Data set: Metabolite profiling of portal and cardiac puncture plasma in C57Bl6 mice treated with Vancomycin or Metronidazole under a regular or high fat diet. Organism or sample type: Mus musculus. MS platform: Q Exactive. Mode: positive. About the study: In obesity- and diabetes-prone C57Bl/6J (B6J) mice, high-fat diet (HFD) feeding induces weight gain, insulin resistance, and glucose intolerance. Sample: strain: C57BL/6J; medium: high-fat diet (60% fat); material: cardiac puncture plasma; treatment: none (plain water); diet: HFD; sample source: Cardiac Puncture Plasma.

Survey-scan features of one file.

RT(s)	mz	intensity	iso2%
113	501.302	6.0e5	-
113	354.333	4.4e5	-
113	181.085	4.1e5	-
113	205.121	3.0e5	-
113	483.292	2.9e5	-
113	323.083	2.7e5	-
113	536.339	2.7e5	-
113	415.265	2.4e5	-
113	141.054	1.8e6	-
113	310.059	1.0e6	-
113	155.106	9.3e5	-
113	137.095	7.8e5	-
113	325.115	7.8e5	-
113	224.090	6.8e5	-
113	165.090	4.6e5	-
113	333.297	4.3e5	-
113	220.059	4.2e5	-
113	251.162	4.0e5	-
113	71.794	3.7e5	-
113	191.163	3.2e5	-
113	223.975	3.0e5	-
113	333.188	2.8e5	-
113	343.126	2.5e5	-
113	180.068	2.5e5	-
113	552.480	2.2e5	-
114	225.111	1.4e6	-
114	113.059	1.3e6	-
114	256.116	1.2e6	-
114	361.173	1.1e6	-
114	352.318	1.0e6	-
114	350.324	8.9e5	-
114	100.075	7.4e5	-
114	267.118	7.1e5	-
114	243.194	6.2e5	-
114	524.449	5.4e5	-
114	121.064	4.5e5	-
114	359.157	4.3e5	-
114	226.106	4.1e5	-
114	347.203	3.4e5	-
114	295.012	3.4e5	-
